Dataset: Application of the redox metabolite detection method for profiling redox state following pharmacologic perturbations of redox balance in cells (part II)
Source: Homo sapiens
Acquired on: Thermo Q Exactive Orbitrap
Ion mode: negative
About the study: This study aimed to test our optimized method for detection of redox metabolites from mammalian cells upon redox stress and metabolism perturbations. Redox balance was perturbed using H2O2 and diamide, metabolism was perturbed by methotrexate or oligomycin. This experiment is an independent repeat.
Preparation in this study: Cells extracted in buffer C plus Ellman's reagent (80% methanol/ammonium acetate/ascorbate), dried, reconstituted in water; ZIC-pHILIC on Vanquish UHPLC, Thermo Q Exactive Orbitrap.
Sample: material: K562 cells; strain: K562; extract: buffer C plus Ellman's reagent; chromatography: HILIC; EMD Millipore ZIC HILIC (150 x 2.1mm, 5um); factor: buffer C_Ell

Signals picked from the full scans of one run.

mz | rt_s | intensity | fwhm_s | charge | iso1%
90.971 | 1206 | 1.7e5 | 26 | - | -
618.653 | 1206 | 1.1e5 | 15 | 1 | 8
129.019 | 1208 | 2.0e5 | 70 | - | -
536.705 | 1208 | 7.1e4 | 18 | - | -
91.022 | 1211 | 8.1e5 | 26 | - | -
94.981 | 1211 | 7.5e5 | 13 | - | -
143.108 | 1211 | 4.8e5 | 20 | - | -
480.738 | 1211 | 1.5e5 | 20 | - | -
221.155 | 1211 | 8.9e4 | 48 | 1 | 12
398.793 | 1213 | 1.9e5 | 21 | - | -
520.731 | 1215 | 6.5e4 | 13 | - | -
260.880 | 1217 | 3.5e5 | 25 | - | -
342.826 | 1217 | 3.3e5 | 21 | - | -
298.877 | 1217 | 8.9e4 | 23 | - | -
344.824 | 1217 | 6.5e4 | 18 | - | -
94.993 | 1219 | 5.0e5 | 9 | - | -
382.819 | 1219 | 1.4e5 | 20 | - | -
464.764 | 1219 | 1.1e5 | 19 | - | -
448.790 | 1223 | 7.1e4 | 19 | - | -
89.024 | 1226 | 2.7e5 | 31 | - | -
326.852 | 1226 | 2.0e5 | 25 | - | -
366.845 | 1226 | 9.2e4 | 25 | - | -
432.816 | 1226 | 5.7e4 | 25 | - | -
94.981 | 1228 | 6.9e5 | 11 | - | -
143.108 | 1228 | 4.8e5 | 15 | - | -
121.030 | 1228 | 3.3e5 | 18 | - | -
238.889 | 1230 | 1.0e5 | 37 | - | -
100.986 | 1237 | 4.0e5 | 24 | - | -
94.981 | 1241 | 6.9e5 | 9 | - | -
121.030 | 1241 | 3.4e5 | 15 | - | -
143.108 | 1246 | 4.5e5 | 9 | - | -
122.968 | 1246 | 2.3e5 | 28 | - | -
94.993 | 1248 | 5.8e5 | 26 | - | -
90.971 | 1248 | 2.5e5 | 44 | - | -
94.981 | 1252 | 5.8e5 | 9 | - | -
281.249 | 1257 | 1.5e5 | 4 | 1 | 19
421.227 | 1257 | 1.0e5 | 4 | - | -
